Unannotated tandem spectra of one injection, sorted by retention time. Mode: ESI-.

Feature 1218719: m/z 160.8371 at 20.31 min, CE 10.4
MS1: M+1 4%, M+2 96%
<peaks>
160.8386 = 100
161.2963 = 3
</peaks>

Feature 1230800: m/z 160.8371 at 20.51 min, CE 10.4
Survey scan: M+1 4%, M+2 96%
<peaks>
117.9998 = 11
118.9176 = 36
160.8378 = 100
</peaks>

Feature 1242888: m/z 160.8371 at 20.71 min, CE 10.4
<peaks>
116.9215 = 15
118.9205 = 18
118.9897 = 24
127.8347 = 9
160.8352 = 100
</peaks>

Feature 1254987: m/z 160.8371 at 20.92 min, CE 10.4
<peaks>
100.9136 = 13
116.9249 = 15
120.9346 = 11
135.0153 = 12
160.8362 = 100
</peaks>

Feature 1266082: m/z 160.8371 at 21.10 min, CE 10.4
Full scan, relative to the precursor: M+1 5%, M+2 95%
<peaks>
140.9952 = 51
142.9744 = 100
143.0042 = 12
147.0129 = 66
</peaks>

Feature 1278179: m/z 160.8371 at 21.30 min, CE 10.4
<peaks>
118.0231 = 18
121.0955 = 14
160.8371 = 100
</peaks>

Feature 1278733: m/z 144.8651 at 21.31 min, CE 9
<peaks>
100.9138 = 8
102.0325 = 16
118.0229 = 23
144.8615 = 100
</peaks>

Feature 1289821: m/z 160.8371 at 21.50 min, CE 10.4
<peaks>
116.9130 = 33
118.0260 = 9
160.8377 = 100
</peaks>

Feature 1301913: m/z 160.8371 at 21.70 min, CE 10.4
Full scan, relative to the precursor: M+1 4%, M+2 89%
<peaks>
143.8542 = 8
160.8344 = 100
</peaks>

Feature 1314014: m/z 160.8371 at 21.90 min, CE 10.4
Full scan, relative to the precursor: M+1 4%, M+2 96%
<peaks>
116.9136 = 17
120.9347 = 15
121.0044 = 24
121.0215 = 17
160.8362 = 100
</peaks>

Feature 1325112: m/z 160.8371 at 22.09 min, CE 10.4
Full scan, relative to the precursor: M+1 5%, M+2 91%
<peaks>
111.9868 = 13
113.0157 = 38
113.0381 = 5
160.8369 = 100
</peaks>

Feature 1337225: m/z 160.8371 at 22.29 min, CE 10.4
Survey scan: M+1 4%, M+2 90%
<peaks>
114.9864 = 16
116.9060 = 20
116.9238 = 21
118.0192 = 15
142.9003 = 26
143.8250 = 17
160.8367 = 100
</peaks>

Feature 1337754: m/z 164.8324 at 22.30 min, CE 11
<peaks>
120.9279 = 100
122.9252 = 67
164.8328 = 98
</peaks>

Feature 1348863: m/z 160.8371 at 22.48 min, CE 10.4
<peaks>
120.9275 = 8
142.9910 = 9
160.8355 = 100
</peaks>

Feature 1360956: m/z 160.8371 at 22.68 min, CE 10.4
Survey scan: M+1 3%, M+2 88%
<peaks>
120.0178 = 25
136.9807 = 11
140.9746 = 12
160.8350 = 100
</peaks>

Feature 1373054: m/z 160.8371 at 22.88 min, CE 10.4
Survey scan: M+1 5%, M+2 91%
<peaks>
118.0258 = 14
118.9213 = 16
160.8375 = 100
</peaks>

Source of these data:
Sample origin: Homo sapiens
Mass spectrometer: Agilent 6550 QTOF
Method: RPLC negative mode
Material: follicular fluid
Sample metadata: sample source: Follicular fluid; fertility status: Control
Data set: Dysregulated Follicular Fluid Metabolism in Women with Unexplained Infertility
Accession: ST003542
